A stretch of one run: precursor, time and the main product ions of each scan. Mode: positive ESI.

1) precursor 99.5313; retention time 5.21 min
{81.522, 100%}|{99.532, 36%}

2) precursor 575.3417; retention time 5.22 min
{311.126, 100%}|{125.096, 23%}|{557.327, 17%}|{415.231, 15%}|{387.229, 14%}|{539.322, 14%}|{573.331, 13%}|{312.134, 12%}|{311.171, 12%}|{369.223, 11%}|{267.152, 10%}|{153.094, 9%}|{254.146, 9%}|{401.218, 9%}|{573.724, 8%}|{228.133, 8%}|{230.248, 8%}|{234.179, 8%}

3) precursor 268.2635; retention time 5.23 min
{268.263, 100%}|{245.095, 14%}|{254.104, 12%}|{187.889, 8%}|{236.090, 7%}|{107.083, 7%}|{238.185, 7%}|{97.100, 7%}|{245.065, 6%}|{250.120, 6%}|{211.202, 6%}|{235.060, 6%}|{123.116, 6%}|{135.073, 6%}|{207.129, 6%}|{93.068, 6%}|{95.093, 6%}|{138.127, 6%}

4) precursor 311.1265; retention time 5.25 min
{311.127, 100%}|{142.939, 30%}|{283.151, 7%}|{265.177, 6%}|{309.194, 6%}|{109.100, 6%}|{119.087, 6%}|{203.127, 5%}|{254.111, 5%}|{299.244, 5%}|{291.242, 5%}|{296.219, 5%}|{225.173, 5%}|{155.107, 5%}|{277.220, 5%}|{309.161, 5%}|{131.094, 5%}|{167.112, 5%}

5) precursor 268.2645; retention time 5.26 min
{268.261, 100%}|{227.095, 55%}|{245.097, 48%}|{258.137, 46%}|{227.043, 42%}|{121.102, 41%}|{208.150, 41%}|{245.206, 39%}|{237.050, 38%}|{254.098, 38%}|{151.111, 37%}|{219.045, 37%}|{223.078, 36%}|{214.078, 35%}|{256.075, 35%}|{185.046, 34%}|{228.091, 32%}|{195.035, 29%}

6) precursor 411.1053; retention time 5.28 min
{411.105, 100%}|{409.225, 17%}|{97.101, 16%}|{366.180, 16%}|{139.046, 14%}|{206.929, 14%}|{360.652, 13%}|{409.253, 13%}|{306.145, 13%}|{359.180, 13%}|{301.027, 12%}|{311.131, 12%}|{259.203, 12%}|{189.159, 12%}|{85.098, 12%}|{394.251, 12%}|{330.173, 11%}|{339.651, 11%}

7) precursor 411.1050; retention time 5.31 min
{409.221, 100%}|{411.105, 31%}|{389.197, 21%}|{403.174, 17%}|{101.065, 15%}|{343.163, 15%}|{193.083, 15%}|{153.131, 15%}|{253.100, 15%}|{323.246, 15%}|{409.416, 15%}|{256.130, 15%}|{201.969, 14%}|{140.913, 14%}|{222.075, 14%}|{142.938, 14%}|{161.060, 14%}|{363.072, 13%}

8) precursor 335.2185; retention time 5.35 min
{335.223, 100%}|{316.656, 27%}|{231.134, 21%}|{241.082, 21%}|{274.231, 20%}|{109.102, 20%}|{171.113, 20%}|{135.120, 19%}|{333.173, 19%}|{317.213, 18%}|{93.076, 18%}|{277.139, 18%}|{256.219, 18%}|{245.187, 17%}|{301.093, 17%}|{323.178, 17%}|{147.115, 16%}|{314.669, 16%}

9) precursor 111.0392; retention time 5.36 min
{88.025, 100%}|{97.028, 94%}|{79.019, 89%}|{88.003, 62%}|{99.017, 55%}|{89.001, 52%}|{91.027, 50%}|{100.011, 49%}|{106.018, 49%}|{100.032, 48%}|{97.009, 42%}|{106.035, 37%}|{101.123, 29%}|{92.050, 25%}|{98.007, 25%}|{107.010, 13%}|{79.091, 13%}|{108.898, 12%}

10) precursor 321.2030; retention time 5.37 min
{321.205, 100%}|{177.093, 35%}|{224.135, 33%}|{290.162, 32%}|{301.245, 30%}|{203.056, 30%}|{296.925, 29%}|{303.203, 29%}|{308.675, 26%}|{202.096, 25%}|{319.208, 25%}|{259.158, 22%}|{277.169, 22%}|{291.110, 21%}|{285.040, 19%}|{282.121, 18%}|{259.184, 17%}|{291.154, 17%}

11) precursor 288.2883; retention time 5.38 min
{211.209, 100%}|{271.287, 86%}|{155.142, 79%}|{182.110, 69%}|{269.223, 68%}|{116.057, 66%}|{120.959, 66%}|{232.037, 66%}|{251.188, 66%}|{212.242, 63%}|{133.103, 61%}|{109.103, 60%}|{240.094, 57%}|{253.110, 56%}|{269.204, 56%}|{135.113, 51%}|{136.079, 50%}|{208.196, 50%}

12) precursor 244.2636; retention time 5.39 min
{244.263, 100%}|{203.137, 28%}|{191.113, 13%}|{193.105, 12%}|{109.102, 12%}|{225.200, 12%}|{95.086, 10%}|{221.144, 10%}|{100.081, 9%}|{211.049, 9%}|{135.965, 8%}|{143.116, 8%}|{159.066, 8%}|{205.155, 7%}|{225.179, 7%}|{99.080, 7%}|{207.169, 7%}|{171.210, 6%}

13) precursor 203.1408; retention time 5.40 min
{203.144, 100%}|{148.121, 55%}|{180.951, 39%}|{128.952, 38%}|{139.988, 32%}|{115.963, 30%}|{101.951, 27%}|{180.989, 27%}|{192.867, 22%}|{98.112, 4%}|{134.080, 4%}|{151.037, 4%}

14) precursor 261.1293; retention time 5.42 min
{261.130, 100%}|{203.141, 25%}|{228.130, 22%}|{245.190, 20%}|{244.135, 20%}|{243.032, 19%}|{198.096, 18%}|{227.094, 15%}|{199.069, 13%}|{243.101, 10%}|{249.057, 9%}|{240.859, 7%}|{217.223, 6%}

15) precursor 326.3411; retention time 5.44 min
{326.343, 100%}|{142.939, 25%}|{226.216, 15%}|{247.092, 15%}|{237.106, 14%}|{285.127, 13%}|{306.147, 12%}|{203.176, 9%}|{133.101, 9%}|{200.104, 9%}|{229.066, 9%}|{275.065, 9%}|{197.089, 9%}|{144.938, 9%}|{253.141, 9%}|{116.987, 9%}|{157.122, 8%}|{235.219, 8%}

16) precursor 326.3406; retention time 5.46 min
{326.341, 100%}|{226.217, 50%}|{142.939, 18%}|{227.218, 17%}|{183.045, 11%}|{316.179, 11%}|{95.084, 11%}|{99.078, 11%}|{127.038, 10%}|{134.104, 10%}|{147.045, 10%}|{157.102, 10%}|{124.123, 10%}|{227.067, 10%}|{101.065, 10%}|{261.197, 10%}|{279.190, 10%}|{297.196, 10%}

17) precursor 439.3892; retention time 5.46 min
{320.296, 100%}|{439.390, 60%}|{321.302, 17%}|{337.141, 16%}|{378.157, 14%}|{312.695, 13%}|{360.139, 12%}|{340.322, 11%}|{175.159, 11%}|{322.302, 11%}|{433.172, 9%}|{120.102, 9%}|{348.330, 9%}|{415.240, 9%}|{117.956, 9%}|{396.124, 9%}|{135.080, 9%}|{172.941, 9%}

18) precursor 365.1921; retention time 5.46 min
{365.193, 100%}|{363.244, 43%}|{284.236, 38%}|{99.120, 32%}|{257.172, 25%}|{248.132, 22%}|{234.145, 21%}|{283.226, 21%}|{142.936, 20%}|{189.124, 20%}|{357.681, 20%}|{99.011, 20%}|{249.108, 19%}|{156.115, 19%}|{325.140, 19%}|{179.071, 19%}|{163.110, 18%}|{198.093, 18%}

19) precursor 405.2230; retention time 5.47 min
{403.141, 100%}|{373.090, 85%}|{405.224, 75%}|{388.128, 30%}|{403.245, 30%}|{327.085, 29%}|{337.109, 22%}|{374.095, 20%}|{346.122, 18%}|{329.065, 18%}|{359.080, 17%}|{168.112, 16%}|{98.066, 16%}|{357.169, 16%}|{375.162, 16%}|{93.074, 15%}|{281.159, 15%}|{188.110, 15%}

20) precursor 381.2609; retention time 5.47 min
{379.243, 100%}|{381.262, 74%}|{379.208, 52%}|{365.235, 25%}|{161.098, 21%}|{329.690, 21%}|{352.191, 20%}|{372.180, 19%}|{280.152, 19%}|{125.021, 18%}|{195.097, 18%}|{219.980, 18%}|{352.292, 18%}|{169.094, 18%}|{275.079, 17%}|{90.978, 17%}|{363.751, 17%}|{364.203, 17%}

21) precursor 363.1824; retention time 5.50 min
{283.225, 100%}|{361.326, 35%}|{285.243, 26%}|{287.083, 26%}|{221.124, 21%}|{356.195, 21%}|{189.124, 20%}|{333.175, 20%}|{99.078, 18%}|{211.144, 18%}|{171.118, 18%}|{255.038, 18%}|{143.109, 17%}|{315.153, 17%}|{263.085, 17%}|{199.043, 16%}|{269.156, 16%}|{175.001, 16%}

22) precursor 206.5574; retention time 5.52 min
{160.989, 100%}|{205.055, 88%}|{105.033, 83%}|{184.186, 69%}|{179.001, 67%}|{135.126, 59%}|{198.090, 57%}|{148.039, 54%}|{177.127, 52%}|{197.015, 51%}|{204.058, 49%}|{166.082, 48%}|{196.123, 47%}|{195.049, 46%}|{97.101, 45%}|{180.004, 43%}|{189.137, 42%}|{185.165, 41%}

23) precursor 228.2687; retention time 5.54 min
{228.269, 100%}|{206.088, 5%}|{105.033, 5%}|{211.060, 5%}|{83.047, 5%}|{145.954, 5%}|{169.158, 4%}|{119.089, 4%}|{134.163, 4%}|{111.077, 4%}|{200.117, 4%}|{186.979, 4%}|{212.236, 4%}|{222.214, 4%}|{189.126, 3%}|{139.107, 3%}|{163.006, 3%}|{186.946, 3%}

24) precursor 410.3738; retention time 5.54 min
{410.374, 100%}|{348.330, 25%}|{358.304, 21%}|{339.346, 20%}|{338.335, 19%}|{408.285, 19%}|{327.255, 16%}|{328.247, 16%}|{350.342, 14%}|{211.097, 14%}|{295.144, 13%}|{367.411, 13%}|{408.209, 13%}|{376.324, 12%}|{377.336, 12%}|{289.086, 12%}|{349.176, 12%}|{181.085, 12%}

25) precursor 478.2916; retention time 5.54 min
{337.269, 100%}|{478.285, 72%}|{476.321, 48%}|{250.173, 26%}|{195.085, 25%}|{440.818, 24%}|{259.799, 24%}|{98.102, 23%}|{191.176, 23%}|{358.139, 23%}|{350.140, 22%}|{133.123, 22%}|{296.150, 22%}|{423.177, 22%}|{475.323, 22%}|{169.058, 21%}|{236.138, 21%}|{173.139, 20%}

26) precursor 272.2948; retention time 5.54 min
{272.296, 100%}|{85.076, 16%}|{250.123, 16%}|{95.090, 15%}|{129.092, 15%}|{243.162, 15%}|{157.027, 14%}|{211.211, 14%}|{235.208, 14%}|{83.085, 13%}|{184.070, 12%}|{184.213, 12%}|{217.196, 10%}|{197.066, 10%}|{166.077, 9%}|{254.143, 9%}|{230.112, 6%}|{125.868, 5%}

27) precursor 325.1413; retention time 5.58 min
{325.141, 100%}|{292.150, 49%}|{315.188, 49%}|{198.054, 43%}|{279.124, 43%}|{323.256, 40%}|{142.938, 38%}|{305.133, 38%}|{107.084, 36%}|{237.081, 33%}|{245.078, 32%}|{285.292, 32%}|{215.195, 32%}|{237.115, 32%}|{193.124, 31%}|{195.129, 31%}|{313.178, 30%}|{247.101, 30%}

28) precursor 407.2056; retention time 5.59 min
{327.252, 100%}|{328.258, 47%}|{287.189, 41%}|{367.143, 41%}|{325.149, 37%}|{385.152, 32%}|{162.125, 30%}|{293.219, 29%}|{368.156, 28%}|{364.241, 27%}|{95.082, 27%}|{183.078, 27%}|{367.373, 27%}|{245.137, 26%}|{99.078, 26%}|{250.196, 26%}|{269.179, 25%}|{142.156, 25%}

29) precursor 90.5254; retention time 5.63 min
{79.018, 100%}|{88.022, 79%}|{79.031, 22%}

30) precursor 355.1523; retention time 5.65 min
{355.150, 100%}|{258.283, 20%}|{331.189, 15%}|{345.226, 13%}|{95.090, 13%}|{290.184, 12%}|{239.169, 12%}|{291.239, 12%}|{308.675, 12%}|{85.100, 11%}|{197.083, 11%}|{337.273, 11%}|{293.138, 11%}|{145.106, 11%}|{183.048, 10%}|{337.150, 10%}|{321.245, 10%}|{142.938, 10%}

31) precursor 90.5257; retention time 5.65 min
{88.023, 100%}|{79.018, 55%}|{90.523, 27%}|{81.524, 26%}|{80.518, 24%}|{82.535, 24%}|{87.690, 13%}

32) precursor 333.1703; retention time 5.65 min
{253.213, 100%}|{258.280, 53%}|{284.289, 41%}|{247.114, 36%}|{249.925, 27%}|{236.092, 25%}|{254.211, 23%}|{139.114, 23%}|{186.057, 23%}|{331.270, 23%}|{228.121, 22%}|{315.153, 22%}|{160.114, 21%}|{259.289, 21%}|{285.094, 21%}|{171.007, 21%}|{293.117, 20%}|{255.219, 20%}

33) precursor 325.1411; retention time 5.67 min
{325.141, 100%}|{142.937, 36%}|{309.258, 15%}|{123.114, 13%}|{307.170, 13%}|{283.269, 12%}|{314.062, 12%}|{111.117, 12%}|{318.121, 12%}|{219.181, 11%}|{267.272, 11%}|{163.057, 11%}|{239.160, 10%}|{268.298, 10%}|{315.192, 10%}|{163.113, 9%}|{203.122, 9%}|{285.272, 9%}

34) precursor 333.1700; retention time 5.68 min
{253.213, 100%}|{284.287, 37%}|{293.137, 34%}|{282.158, 33%}|{253.258, 33%}|{151.106, 32%}|{148.036, 31%}|{112.042, 31%}|{235.203, 31%}|{150.064, 30%}|{283.094, 30%}|{123.119, 30%}|{189.110, 30%}|{110.110, 29%}|{299.120, 29%}|{254.216, 28%}|{291.124, 28%}|{286.184, 26%}

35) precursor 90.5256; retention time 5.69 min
{88.025, 100%}|{79.018, 62%}|{78.886, 16%}

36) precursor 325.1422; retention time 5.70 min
{325.143, 100%}|{142.937, 64%}|{127.151, 29%}|{225.152, 29%}|{292.736, 28%}|{304.150, 27%}|{135.115, 25%}|{161.025, 25%}|{312.717, 25%}|{154.120, 24%}|{240.128, 24%}|{156.145, 24%}|{285.292, 22%}|{208.104, 22%}|{109.098, 21%}|{179.178, 21%}|{271.152, 20%}|{307.275, 20%}

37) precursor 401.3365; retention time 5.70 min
{282.279, 100%}|{373.091, 27%}|{401.339, 19%}|{374.088, 15%}|{337.133, 15%}|{388.109, 14%}|{355.146, 14%}|{319.134, 10%}|{154.933, 9%}|{170.097, 9%}|{90.978, 9%}|{185.119, 8%}|{290.835, 8%}|{169.022, 8%}|{243.129, 8%}|{295.124, 8%}|{351.210, 8%}|{139.107, 8%}

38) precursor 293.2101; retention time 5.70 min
{293.210, 100%}|{243.172, 12%}|{263.234, 12%}|{158.971, 11%}|{161.102, 10%}|{246.086, 10%}|{265.249, 10%}|{275.208, 10%}|{238.137, 10%}|{257.099, 9%}|{95.090, 9%}|{279.171, 9%}|{266.226, 9%}|{131.079, 9%}|{249.215, 9%}|{99.041, 9%}|{146.149, 8%}|{231.234, 8%}

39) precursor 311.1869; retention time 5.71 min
{293.213, 100%}|{99.083, 30%}|{294.214, 23%}|{295.221, 12%}|{265.220, 10%}|{113.098, 10%}|{199.058, 9%}|{135.122, 9%}|{139.114, 9%}|{155.899, 9%}|{242.146, 9%}|{85.102, 8%}|{91.052, 8%}|{105.033, 8%}|{125.097, 8%}|{127.110, 8%}|{178.133, 8%}|{295.169, 8%}

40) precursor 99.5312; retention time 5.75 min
{97.031, 100%}|{88.024, 79%}|{89.003, 45%}|{84.101, 8%}

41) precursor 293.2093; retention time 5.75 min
{293.209, 100%}|{291.193, 33%}|{280.169, 27%}|{249.114, 24%}|{187.982, 22%}|{104.062, 21%}|{147.113, 20%}|{275.280, 19%}|{211.034, 18%}|{275.208, 18%}|{277.217, 17%}|{179.143, 17%}|{165.127, 16%}|{80.060, 16%}|{149.024, 15%}|{107.082, 15%}|{263.201, 14%}|{277.195, 14%}

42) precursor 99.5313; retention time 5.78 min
{88.024, 100%}|{91.006, 94%}|{97.017, 66%}|{79.016, 55%}

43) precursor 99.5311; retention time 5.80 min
{97.007, 100%}|{88.025, 93%}|{80.971, 35%}

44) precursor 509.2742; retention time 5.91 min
{429.321, 100%}|{430.324, 35%}|{339.291, 21%}|{337.273, 4%}|{509.268, 4%}|{340.290, 3%}|{431.319, 3%}|{478.282, 3%}|{259.117, 3%}|{210.115, 3%}|{495.264, 3%}|{507.336, 2%}|{471.332, 2%}|{277.218, 2%}|{392.173, 2%}|{338.255, 2%}|{432.326, 2%}|{507.769, 2%}

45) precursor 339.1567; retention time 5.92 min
{339.159, 100%}|{296.295, 15%}|{142.940, 15%}|{337.161, 9%}|{337.108, 7%}|{213.121, 6%}|{165.089, 5%}|{323.271, 5%}|{160.951, 5%}|{281.179, 5%}|{173.103, 5%}|{261.126, 5%}|{282.118, 4%}|{295.343, 4%}|{305.735, 4%}|{237.146, 4%}|{285.114, 4%}|{277.232, 4%}

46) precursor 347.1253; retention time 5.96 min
{347.126, 100%}|{345.232, 15%}|{305.174, 7%}|{291.151, 6%}|{303.147, 6%}|{249.079, 6%}|{268.229, 6%}|{133.061, 6%}|{267.230, 6%}|{300.230, 6%}|{345.189, 6%}|{240.269, 6%}|{270.994, 6%}|{331.133, 6%}|{223.120, 5%}|{328.267, 5%}|{171.118, 5%}|{222.128, 5%}

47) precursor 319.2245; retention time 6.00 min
{319.226, 100%}|{301.215, 19%}|{122.950, 10%}|{188.047, 9%}|{193.132, 8%}|{233.059, 8%}|{313.769, 8%}|{148.044, 8%}|{302.219, 8%}|{95.014, 7%}|{107.086, 7%}|{219.909, 7%}|{119.056, 7%}|{189.113, 7%}|{258.166, 7%}|{209.055, 6%}|{317.200, 5%}|{286.251, 5%}

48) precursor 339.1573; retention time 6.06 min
{339.158, 100%}|{142.938, 23%}|{337.100, 14%}|{121.102, 12%}|{113.094, 8%}|{281.252, 8%}|{337.223, 7%}|{279.227, 7%}|{283.118, 7%}|{241.221, 7%}|{322.241, 7%}|{237.192, 6%}|{299.157, 6%}|{120.088, 6%}|{229.208, 6%}|{157.084, 6%}|{337.250, 6%}|{273.183, 6%}

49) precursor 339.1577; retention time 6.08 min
{339.159, 100%}|{142.942, 35%}|{337.209, 15%}|{321.238, 13%}|{337.099, 13%}|{165.165, 11%}|{299.165, 10%}|{297.185, 10%}|{281.245, 10%}|{144.975, 10%}|{293.219, 9%}|{305.212, 9%}|{337.342, 9%}|{299.675, 9%}|{257.194, 9%}|{296.709, 8%}|{139.043, 8%}|{310.152, 8%}

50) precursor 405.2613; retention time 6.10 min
{405.261, 100%}|{283.264, 16%}|{284.266, 16%}|{403.361, 9%}|{403.138, 3%}|{285.267, 2%}|{281.259, 1%}|{293.132, 1%}|{339.160, 1%}|{373.107, 1%}|{243.162, 1%}|{376.732, 1%}|{306.131, 1%}|{360.331, 1%}|{284.318, 1%}|{293.174, 1%}|{383.178, 1%}|{171.105, 1%}

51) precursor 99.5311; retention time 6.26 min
{97.028, 100%}|{89.003, 91%}|{97.009, 83%}|{79.021, 81%}|{88.095, 25%}|{88.022, 24%}

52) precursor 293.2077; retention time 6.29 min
{293.210, 100%}|{277.216, 85%}|{95.088, 24%}|{249.220, 19%}|{156.070, 17%}|{97.099, 16%}|{245.224, 16%}|{99.082, 15%}|{259.158, 15%}|{171.108, 13%}|{231.061, 13%}|{221.150, 12%}|{277.264, 12%}|{278.213, 12%}|{151.107, 11%}|{93.069, 11%}|{177.135, 11%}|{121.100, 11%}

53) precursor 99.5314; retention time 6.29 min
{84.992, 100%}|{98.007, 86%}|{88.025, 71%}

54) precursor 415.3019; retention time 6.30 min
{415.303, 100%}|{333.300, 15%}|{151.098, 13%}|{334.306, 8%}|{89.057, 7%}|{133.086, 6%}|{413.194, 6%}|{297.279, 6%}|{152.097, 4%}|{335.310, 3%}|{150.055, 3%}|{116.110, 3%}|{328.188, 3%}|{351.146, 3%}|{209.047, 3%}|{311.239, 3%}|{269.159, 3%}|{361.219, 3%}

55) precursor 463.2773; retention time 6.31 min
{463.277, 100%}|{337.275, 41%}|{461.327, 10%}|{215.110, 10%}|{460.325, 10%}|{451.682, 9%}|{192.091, 9%}|{111.037, 9%}|{426.972, 9%}|{227.180, 8%}|{229.114, 8%}|{343.251, 8%}|{273.095, 8%}|{351.214, 8%}|{159.116, 8%}|{338.279, 8%}|{181.012, 7%}|{228.196, 7%}

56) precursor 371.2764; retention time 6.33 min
{371.277, 100%}|{284.263, 12%}|{283.263, 10%}|{343.083, 10%}|{369.361, 9%}|{268.264, 7%}|{325.066, 7%}|{369.314, 6%}|{179.071, 6%}|{338.341, 6%}|{148.992, 6%}|{248.260, 6%}|{353.271, 6%}|{107.072, 5%}|{161.128, 5%}|{199.136, 5%}|{243.150, 5%}|{299.052, 5%}

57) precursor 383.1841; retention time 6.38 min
{383.187, 100%}|{142.937, 15%}|{324.321, 11%}|{381.259, 7%}|{381.293, 6%}|{341.213, 5%}|{340.241, 5%}|{327.149, 5%}|{227.058, 4%}|{366.336, 4%}|{380.741, 4%}|{167.153, 4%}|{313.202, 4%}|{381.180, 4%}|{373.294, 4%}|{338.348, 4%}|{262.143, 4%}|{325.330, 4%}

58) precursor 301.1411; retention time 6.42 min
{301.142, 100%}|{129.088, 35%}|{287.116, 24%}|{156.036, 22%}|{95.089, 20%}|{149.135, 20%}|{207.215, 20%}|{292.167, 20%}|{98.862, 19%}|{171.139, 19%}|{265.253, 19%}|{283.265, 19%}|{278.127, 18%}|{291.177, 18%}|{269.146, 18%}|{207.106, 17%}|{263.071, 17%}|{264.083, 17%}

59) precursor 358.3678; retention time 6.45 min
{358.367, 100%}|{340.357, 13%}|{319.221, 11%}|{281.244, 9%}|{340.288, 6%}|{88.074, 6%}|{257.743, 6%}|{317.204, 6%}|{341.369, 6%}|{310.306, 6%}|{337.171, 5%}|{313.209, 5%}|{306.117, 5%}|{265.255, 5%}|{267.264, 5%}|{321.298, 5%}|{153.091, 5%}|{251.052, 5%}

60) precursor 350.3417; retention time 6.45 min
{350.341, 100%}|{333.323, 9%}|{209.190, 7%}|{321.329, 7%}|{322.324, 6%}|{125.138, 6%}|{126.100, 6%}|{221.117, 6%}|{95.090, 5%}|{151.115, 5%}|{320.827, 5%}|{327.233, 5%}|{338.188, 5%}|{191.178, 5%}|{280.231, 5%}|{340.186, 5%}|{305.188, 5%}|{269.276, 5%}

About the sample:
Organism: Homo sapiens
MS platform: maXis
Time: 4 months after first collection (Time2)
Material: hand skin swab
Extract: ethanol-water (1:1)
Method: maXis Impact, ESI positive
Dataset: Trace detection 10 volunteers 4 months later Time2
